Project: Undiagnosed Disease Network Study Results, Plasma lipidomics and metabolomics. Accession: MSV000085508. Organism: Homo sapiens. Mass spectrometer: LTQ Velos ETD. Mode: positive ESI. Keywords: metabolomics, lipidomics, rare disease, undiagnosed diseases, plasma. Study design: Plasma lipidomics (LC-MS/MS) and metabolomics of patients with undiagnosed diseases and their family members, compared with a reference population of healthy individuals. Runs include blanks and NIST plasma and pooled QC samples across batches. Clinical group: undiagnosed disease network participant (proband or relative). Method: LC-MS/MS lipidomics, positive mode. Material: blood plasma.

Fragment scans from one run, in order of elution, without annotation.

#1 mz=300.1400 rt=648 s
Abundant, >25% at m/z 226.2075, 237.0435, 282.1326, 283.1826, 300.1368.
Less abundant, 5-25% at m/z 139.8251, 167.9178, 182.0826, 215.0439, 233.8966, 261.9214, 264.1176, 265.2068, 272.1041.

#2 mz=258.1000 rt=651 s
Abundant, >25% at m/z 240.1150, 241.0919.
Less abundant, 5-25% at m/z 104.9294, 128.9341, 183.9966, 184.9891, 186.2247, 190.0850, 198.0744, 199.0268, 202.1922, 205.1545, 212.2205, 213.0558.

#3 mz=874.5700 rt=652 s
Abundant, >25% at m/z 579.6528, 739.5245, 777.2704, 780.5930, 789.2195, 789.9807, 814.5640, 816.4514, 838.5858, 855.8133, 856.6702, 857.5313.
Less abundant, 5-25% at m/z 806.3414, 813.6662.

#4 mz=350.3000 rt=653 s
Abundant, >25% at m/z 171.1201, 350.3030.
Less abundant, 5-25% at m/z 115.0937, 133.1044, 143.0888, 218.1573.
Low abundance, <5% at m/z 135.0838.

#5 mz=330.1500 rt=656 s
Abundant, >25% at m/z 185.9345, 207.1299, 312.2721, 313.2464.
Less abundant, 5-25% at m/z 123.0725, 187.0570, 200.1583, 244.9879, 258.1236, 268.2452, 269.3059, 270.1772, 272.1698, 311.3734.

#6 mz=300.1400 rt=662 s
Abundant, >25% at m/z 193.9436, 240.2426, 241.7369, 258.9369, 282.1293, 283.1323.
Less abundant, 5-25% at m/z 106.0556, 154.1043, 155.1643, 215.9212, 253.3022, 255.1292, 264.1664, 265.2754.

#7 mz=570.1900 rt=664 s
Abundant, >25% at m/z 373.0940, 521.0220.
Less abundant, 5-25% at m/z 371.0905, 372.0629, 477.3952, 478.3678, 552.4855, 553.3594.
Low abundance, <5% at m/z 519.4697, 551.3099.

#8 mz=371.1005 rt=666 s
Abundant, >25% at m/z 266.9991, 285.0099, 325.3294, 355.0701.
Less abundant, 5-25% at m/z 149.0445, 281.0514, 299.0610.
Low abundance, <5% at m/z 268.9792, 339.0373.

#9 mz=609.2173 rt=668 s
Abundant, >25% at m/z 591.5255.
Less abundant, 5-25% at m/z 293.1856, 309.1363, 310.3394, 337.2646, 473.1071, 479.3436, 524.0573, 549.3818, 551.4833, 553.3366, 573.2633, 590.5989, 592.4234.

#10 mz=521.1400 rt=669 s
Abundant, >25% at m/z 283.0114, 504.9853.
Less abundant, 5-25% at m/z 281.0671, 282.0881, 301.0488, 461.2645, 485.3856, 502.5827, 503.4291.
Low abundance, <5% at m/z 299.1299, 300.0917, 357.2399.

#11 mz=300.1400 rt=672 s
Abundant, >25% at m/z 240.1639, 282.1088, 283.1507.
Less abundant, 5-25% at m/z 83.0082, 136.9743, 147.0155, 167.9410, 175.0053, 199.1728, 238.2267, 241.0898, 244.0406, 258.9401, 265.1917.

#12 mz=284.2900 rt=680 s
Abundant, >25% at m/z 200.1727, 224.0986, 266.2001.
Less abundant, 5-25% at m/z 99.0482, 102.0967, 123.0701, 156.9411, 165.0023, 177.2064, 223.0842, 226.2077, 227.7448, 238.2021, 267.2947.

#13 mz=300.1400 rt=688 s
Abundant, >25% at m/z 282.1684, 283.1236.
Less abundant, 5-25% at m/z 97.0059, 106.1429, 113.1429, 114.0626, 168.0503, 208.0774, 237.9803, 240.0045, 240.9804, 253.0375, 254.1248, 281.0691.

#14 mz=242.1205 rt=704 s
Abundant, >25% at m/z 166.1865, 182.1275, 224.2311, 225.2493.
Less abundant, 5-25% at m/z 123.1032, 126.0754, 143.1049, 144.0804, 156.1294, 168.8762, 172.0860, 181.0621, 182.9156, 195.8284.

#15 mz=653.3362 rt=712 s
Abundant, >25% at m/z 597.2750, 653.3377.
Less abundant, 5-25% at m/z 283.1096, 311.1412, 337.1934, 367.2037, 541.2120.
Low abundance, <5% at m/z 227.0471, 229.0992, 281.1306, 313.1204, 339.1721, 369.1830, 447.1701.

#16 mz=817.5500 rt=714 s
Abundant, >25% at m/z 576.2152, 632.2888.
Less abundant, 5-25% at m/z 219.1143, 575.3159, 631.4077, 688.2624.

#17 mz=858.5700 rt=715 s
Abundant, >25% at m/z 802.4622, 840.6114.
Less abundant, 5-25% at m/z 184.0684, 531.6913, 638.3251, 642.2091, 773.1344, 773.7973, 777.7689, 798.7615, 801.4318, 839.5369.
Low abundance, <5% at m/z 518.5247, 709.3423.

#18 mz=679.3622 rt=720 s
Abundant, >25% at m/z 551.3004, 619.4662, 620.4470, 659.4354, 661.7874, 662.5431.
Less abundant, 5-25% at m/z 365.2453, 380.4262, 393.2376, 439.3044, 564.7239, 589.4990, 605.3127, 633.3550.

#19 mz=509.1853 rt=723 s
Abundant, >25% at m/z 453.0546, 460.0486.
Less abundant, 5-25% at m/z 222.9899, 237.0065, 238.0140, 279.0372.
Low abundance, <5% at m/z 396.9848.

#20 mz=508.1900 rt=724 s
Abundant, >25% at m/z 237.0060, 459.0177.
Less abundant, 5-25% at m/z 452.9988.
Low abundance, <5% at m/z 311.0350.

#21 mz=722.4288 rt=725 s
Abundant, >25% at m/z 621.4007, 659.3174, 661.4545, 704.4490, 705.5085.
Less abundant, 5-25% at m/z 335.4048, 412.3120, 423.6813, 605.4271, 637.4316, 662.5364, 663.3373, 675.2681, 676.8381.

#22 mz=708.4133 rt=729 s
Abundant, >25% at m/z 621.3112.
Less abundant, 5-25% at m/z 436.2950, 588.0768, 622.3198, 623.6637, 690.6790.
Low abundance, <5% at m/z 586.0797, 619.5916, 647.4883.

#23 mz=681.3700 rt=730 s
Abundant, >25% at m/z 621.3070, 622.3160.
Less abundant, 5-25% at m/z 262.2111, 371.1884, 425.4512, 603.4853, 618.0549, 625.2236, 663.1203, 664.3566.
Low abundance, <5% at m/z 397.0717, 545.3312, 639.3181, 648.5554.

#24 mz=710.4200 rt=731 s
Abundant, >25% at m/z 683.2327.
Less abundant, 5-25% at m/z 97.1026, 136.0112, 147.1841, 204.2453, 205.1117, 276.2371, 414.5044, 419.3657, 483.2301, 509.1642, 549.1384, 625.4177.
Low abundance, <5% at m/z 102.0616.

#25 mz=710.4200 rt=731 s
Abundant, >25% at m/z 625.4059, 683.1732.
Less abundant, 5-25% at m/z 604.7057, 621.2755, 622.4118, 623.2849, 679.5989, 680.2592, 691.4875, 692.5662, 693.3513.
Low abundance, <5% at m/z 233.0888, 624.4487, 650.1534.

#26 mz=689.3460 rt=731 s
Abundant, >25% at m/z 184.0720, 621.3111.
Less abundant, 5-25% at m/z 95.0186, 118.0110, 143.9749, 184.8519, 198.2051, 214.1337, 271.9603, 275.8633, 420.7470, 444.5342, 459.1897, 494.8567.

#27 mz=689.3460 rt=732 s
Abundant, >25% at m/z 621.3749, 671.5808.
Less abundant, 5-25% at m/z 184.0383, 503.2373, 585.3883, 604.1698, 627.5197, 629.5400, 644.7325, 670.6523, 672.5503.
Low abundance, <5% at m/z 630.8840, 631.5334, 645.4951.

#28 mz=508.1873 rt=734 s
Abundant, >25% at m/z 237.0338, 459.0641.
Less abundant, 5-25% at m/z 453.0607.
Low abundance, <5% at m/z 311.0724.

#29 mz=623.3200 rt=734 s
Abundant, >25% at m/z 434.1571, 623.3170.
Less abundant, 5-25% at m/z 433.1538, 435.1593.
Low abundance, <5% at m/z 147.1168, 148.1202, 223.0527, 244.9974, 295.1095, 321.0296, 377.0907, 378.0949, 510.1865, 511.1911.

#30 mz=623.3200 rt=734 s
Abundant, >25% at m/z 511.1990, 566.3032, 567.2484.
Less abundant, 5-25% at m/z 242.2700, 271.2368, 272.2710, 273.2160, 335.1867, 336.2188, 337.2123, 433.1476, 434.1705, 435.1512, 510.1781.

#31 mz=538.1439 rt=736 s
Abundant, >25% at m/z 520.4283, 521.1318.
Less abundant, 5-25% at m/z 453.1725, 477.3544, 478.3093, 480.1118, 503.5186, 504.5707, 505.2640, 519.4243.
Low abundance, <5% at m/z 365.2256, 494.3450, 501.2753, 502.4096.

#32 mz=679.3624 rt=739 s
Abundant, >25% at m/z 661.4782, 662.4727.
Less abundant, 5-25% at m/z 199.0901, 353.1054, 508.2310, 543.1122, 560.1824, 591.2942, 594.1480, 605.3734, 619.3395, 621.3362, 623.2020, 660.6104.

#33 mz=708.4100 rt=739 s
Abundant, >25% at m/z 621.3075, 623.1733, 690.5981.
Less abundant, 5-25% at m/z 236.1967, 576.3655, 590.2797, 645.1412, 647.6960, 648.8102, 650.1621, 664.4811, 673.2070, 689.4812, 691.4907.

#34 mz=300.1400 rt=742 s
Abundant, >25% at m/z 240.1736, 244.2331, 282.2936, 283.1359.
Less abundant, 5-25% at m/z 153.0164, 168.0772, 170.0865, 179.0503, 234.1981, 235.1265, 254.1900, 258.9138, 264.9470.
Low abundance, <5% at m/z 238.9927.

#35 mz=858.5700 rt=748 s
Abundant, >25% at m/z 684.5278, 722.9184, 740.4000, 761.1631, 773.0928, 773.7524, 774.4484, 795.3538, 797.6243, 800.1589, 812.5073, 822.3347, 840.3898, 841.4440.

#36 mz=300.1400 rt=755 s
Abundant, >25% at m/z 282.0731, 283.2333.
Less abundant, 5-25% at m/z 106.0686, 151.1859, 168.0681, 172.1086, 181.9608, 210.1804, 218.2353, 238.1603, 240.1630, 247.1059, 270.0467, 271.2594.

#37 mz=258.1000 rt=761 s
Abundant, >25% at m/z 240.0935, 241.1043.
Less abundant, 5-25% at m/z 128.9432, 190.0655, 196.0701, 197.9669, 199.0829, 216.9140, 230.1700.
Low abundance, <5% at m/z 167.2186, 184.9821, 186.0435, 194.0915.

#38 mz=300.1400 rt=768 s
Abundant, >25% at m/z 127.0943, 198.1033, 237.2471, 239.8348, 267.1644, 283.2507.
Less abundant, 5-25% at m/z 100.0580, 110.0650, 139.9097, 215.0925, 227.7885, 258.2098, 284.2568, 291.1322.

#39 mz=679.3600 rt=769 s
Abundant, >25% at m/z 594.1613, 619.4603, 623.4268, 660.7688, 661.4636, 662.4628.
Less abundant, 5-25% at m/z 225.0380, 403.3022, 543.0618, 595.0533, 605.3972, 618.6672, 621.4921, 643.3995.

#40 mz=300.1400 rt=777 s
Abundant, >25% at m/z 226.2109, 240.2177, 282.1149, 283.1858.
Less abundant, 5-25% at m/z 147.0314, 160.2076, 168.1833, 204.9753, 220.2517, 240.9969, 242.0596, 255.2272, 258.2499, 265.1213.

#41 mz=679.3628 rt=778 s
Abundant, >25% at m/z 619.3654, 661.3240, 662.3684.
Less abundant, 5-25% at m/z 274.2916, 489.4375, 543.3895, 549.2288, 593.8381, 595.0528, 620.5131, 621.4340, 623.3329, 643.0474, 643.7866.

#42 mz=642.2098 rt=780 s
Abundant, >25% at m/z 237.0793, 355.0700.
Less abundant, 5-25% at m/z 168.1018, 198.1230, 216.1781, 223.0633, 266.9988, 281.0515, 285.0093, 299.0612, 341.0168, 359.0286, 405.8324, 429.0851.

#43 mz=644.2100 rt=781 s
Abundant, >25% at m/z 357.0806, 373.0142, 594.9357.
Less abundant, 5-25% at m/z 223.0083, 354.9998, 356.0332, 371.0982, 372.0956, 431.0706, 446.1842, 447.1338, 609.1677, 626.5599.
Low abundance, <5% at m/z 579.1487.

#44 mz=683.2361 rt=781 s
Abundant, >25% at m/z 383.2270, 493.3512, 520.0933, 570.5533, 585.4169, 598.1036, 620.2637, 623.2897, 624.5708, 625.4198, 664.5323, 665.4728.
Less abundant, 5-25% at m/z 356.9736, 647.7074.

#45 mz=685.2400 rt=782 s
Abundant, >25% at m/z 570.5119, 667.4821, 668.4751.
Less abundant, 5-25% at m/z 341.1356, 385.1675, 430.0562, 600.0757, 600.9637, 609.2894, 611.7177, 625.3993, 626.3310, 627.4828, 666.6876.

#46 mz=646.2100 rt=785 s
Abundant, >25% at m/z 356.9662, 373.0929, 597.0928, 611.1091, 628.4069, 629.3799.
Less abundant, 5-25% at m/z 355.1757, 358.0723, 375.0819, 446.9828, 449.0840, 524.8780, 561.1592, 627.4698.

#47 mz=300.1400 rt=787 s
Abundant, >25% at m/z 240.1155, 282.1800, 283.1768.
Less abundant, 5-25% at m/z 98.1242, 112.0471, 114.0976, 151.0927, 162.0921, 212.1931, 215.0314.
Low abundance, <5% at m/z 81.0014, 99.0869, 153.0900, 201.1752.

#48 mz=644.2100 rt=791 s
Abundant, >25% at m/z 109.9529, 216.1944, 278.0386, 314.2021, 321.3147, 358.6802, 365.2281, 461.1600, 468.3174, 538.2856, 544.0166, 556.4436, 591.8109, 629.6475.

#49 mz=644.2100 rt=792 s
Abundant, >25% at m/z 595.0380, 627.4799.
Less abundant, 5-25% at m/z 355.1626, 356.0792, 356.9928, 371.0517, 373.1026, 447.0898, 459.2637, 585.3357, 593.7122, 609.2126, 625.4015, 626.3480.

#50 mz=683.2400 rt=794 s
Abundant, >25% at m/z 598.1706, 625.1212, 664.5966, 665.5463, 674.3604.
Less abundant, 5-25% at m/z 321.1064, 357.1754, 525.0289, 553.2177, 558.6470, 589.4488, 599.0247, 622.5717, 623.2432.

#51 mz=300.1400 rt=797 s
Abundant, >25% at m/z 282.2886, 283.2270.
Less abundant, 5-25% at m/z 122.1323, 168.0156, 223.2201, 224.9827, 237.1226, 240.1966, 241.1859, 242.2377, 254.2990, 259.2542, 268.1917.
Low abundance, <5% at m/z 245.1254.

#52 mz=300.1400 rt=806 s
Abundant, >25% at m/z 282.1112, 283.1553.
Less abundant, 5-25% at m/z 126.1279, 144.0825, 168.1438, 212.9872, 214.2639, 225.9461, 236.2996, 240.1598, 241.0977, 255.9951, 258.2896, 264.2556.

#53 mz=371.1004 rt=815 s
Abundant, >25% at m/z 266.9990, 285.0097, 355.0699.
Less abundant, 5-25% at m/z 149.0450, 281.0510, 299.0607.
Low abundance, <5% at m/z 268.9787, 339.0372.

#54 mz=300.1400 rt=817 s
Abundant, >25% at m/z 282.1525, 283.1480.
Less abundant, 5-25% at m/z 88.9918, 90.0861, 168.0528, 198.2062, 210.1989, 226.0855, 240.2509, 241.0268, 256.1794, 264.3066, 265.1027, 272.2377.

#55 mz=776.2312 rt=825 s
Abundant, >25% at m/z 184.0731, 281.0507, 341.0174, 355.0697.
Less abundant, 5-25% at m/z 107.0516, 149.0447, 223.0636, 225.0430, 266.9971, 285.0095, 299.0619, 359.0267, 366.2639, 429.0891.

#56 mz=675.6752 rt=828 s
Abundant, >25% at m/z 184.0733.
Less abundant, 5-25% at m/z 97.1008, 185.0766, 186.0775, 303.3050, 321.3165, 338.3408, 408.1840.
Low abundance, <5% at m/z 167.1446, 307.3139, 312.2488, 349.3669, 501.6762, 560.2443.

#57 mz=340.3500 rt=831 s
Abundant, >25% at m/z 305.2972, 323.3301.
Less abundant, 5-25% at m/z 304.3002.
Low abundance, <5% at m/z 242.2231, 270.2874, 303.3191.

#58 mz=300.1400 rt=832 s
Abundant, >25% at m/z 106.1049, 168.1969, 240.0190, 241.2035, 254.2469, 255.2036, 257.2433, 259.2484, 282.2984, 283.2783, 285.0364.
Less abundant, 5-25% at m/z 170.1681, 175.1875, 236.2546.

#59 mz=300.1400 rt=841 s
Abundant, >25% at m/z 282.0874, 283.0879.
Less abundant, 5-25% at m/z 168.0801, 169.1118, 180.1212, 214.9449, 215.9264, 234.2753, 240.0979, 254.1125, 256.0366, 258.3126, 258.9672, 264.0359.

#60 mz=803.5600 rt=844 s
Abundant, >25% at m/z 219.1742, 220.1776.
Less abundant, 5-25% at m/z 221.1810.
